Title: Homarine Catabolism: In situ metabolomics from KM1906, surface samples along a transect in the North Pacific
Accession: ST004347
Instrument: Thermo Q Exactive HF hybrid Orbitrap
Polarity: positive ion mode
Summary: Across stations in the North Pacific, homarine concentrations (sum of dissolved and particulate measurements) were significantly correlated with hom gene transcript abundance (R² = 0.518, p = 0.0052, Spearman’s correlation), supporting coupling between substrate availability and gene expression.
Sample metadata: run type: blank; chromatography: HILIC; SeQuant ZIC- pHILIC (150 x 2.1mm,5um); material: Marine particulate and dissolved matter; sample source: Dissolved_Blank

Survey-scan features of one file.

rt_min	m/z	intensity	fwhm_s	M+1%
0.07	214.090	8.1e7	4	10
0.07	231.116	9.5e6	3	11
0.07	158.027	5.5e6	4	5
0.07	95.050	2.2e6	4	-
0.07	141.000	2.2e6	4	-
0.07	61.040	1.5e6	3	-
0.07	212.074	1.3e6	4	10
0.07	60.045	1.3e6	3	-
0.07	228.069	8.5e5	5	9
0.07	102.092	8.0e5	3	-
0.07	89.035	5.9e5	5	-
0.07	210.058	5.1e5	4	-
0.07	77.039	3.5e5	4	-
0.07	236.073	3.3e5	5	-
0.07	105.045	2.5e5	5	-
0.07	219.047	2.4e5	5	-
0.07	230.085	2.2e5	4	-
0.07	75.056	1.7e5	6	-
0.07	226.054	1.5e5	6	-
0.07	170.027	1.3e5	6	-
0.07	91.041	9.9e4	6	-
0.07	142.996	8.9e4	7	-
0.09	113.108	1.8e8	3	-
0.09	74.097	9.9e7	3	4
0.09	111.092	9.5e7	3	6
0.09	139.123	5.3e7	3	-
0.09	96.081	4.0e7	3	-
0.09	88.076	2.4e7	3	4
0.09	132.102	2.0e7	3	7
0.09	114.092	1.7e7	3	7
0.09	116.107	1.4e7	3	-
0.09	98.097	9.2e6	3	-
0.09	112.076	8.8e6	3	6
0.09	159.149	8.6e6	3	-
0.09	100.113	6.4e6	3	-
0.09	70.066	5.9e6	3	4
0.09	130.086	3.7e6	3	-
0.09	102.128	3.0e6	3	-
0.09	131.118	2.6e6	9	6
0.09	97.077	2.3e6	3	-
0.09	158.118	2.2e6	3	-
0.09	85.077	1.0e6	6	-
0.09	86.061	1.0e6	4	12
0.09	100.051	1.0e6	3	-
0.09	144.138	9.3e5	3	-
0.09	142.123	8.9e5	3	-
0.09	90.092	7.8e5	3	-
0.09	99.092	5.6e5	4	-
0.09	172.145	4.8e5	3	-
0.09	119.069	4.6e5	15	-
0.09	86.097	4.0e5	3	-
0.09	84.081	3.6e5	4	-
0.09	125.108	3.3e5	3	-
0.09	391.285	3.2e5	4	-
0.09	75.094	2.8e5	3	-
0.09	273.127	2.7e5	4	-
0.09	174.113	2.6e5	3	-
0.09	157.097	2.6e5	3	-
0.09	128.144	2.0e5	3	-
0.09	392.288	2.0e5	6	-
0.09	73.078	1.9e5	3	-
0.09	109.077	1.5e5	4	-
0.09	143.118	1.3e5	4	-
0.09	123.943	1.2e5	7	-
0.09	101.108	1.1e5	4	-
0.10	72.081	4.5e7	4	4
0.10	94.066	1.1e6	6	-
0.10	89.108	9.8e5	12	-
0.10	80.050	5.6e5	5	-
0.10	118.123	3.2e5	4	-
0.10	107.967	2.0e5	6	-
0.10	62.982	1.8e5	5	-
0.10	400.888	1.3e5	5	-
0.10	93.022	1.2e5	18	-
0.10	227.359	1.1e5	5	-
0.10	68.050	8.4e4	8	-
0.10	119.090	7.9e4	10	-
0.12	128.954	9.7e5	5	-
0.12	144.927	9.4e4	5	-
0.13	383.400	2.5e5	19	25
0.15	284.197	4.1e5	87	18
0.15	339.264	3.8e5	87	-
0.15	324.077	3.2e5	23	7
0.15	520.356	1.7e5	25	-
0.15	257.153	1.1e5	35	-
0.15	363.088	1.1e5	12	-
0.16	369.135	1.4e5	27	-
0.16	108.081	1.1e5	28	-
0.16	112.062	9.4e4	15	-
0.20	80.050	2.2e5	17	-
0.20	136.022	1.2e5	55	-
0.24	340.268	8.5e4	47	-
0.26	269.035	3.7e5	86	-
0.26	141.113	8.0e4	10	-
0.28	296.046	4.1e6	85	-
0.28	341.104	7.9e5	85	8
0.28	194.085	3.3e5	77	-
0.28	125.071	2.0e5	32	-
0.29	286.117	1.3e5	78	13
0.34	297.050	1.8e5	86	-
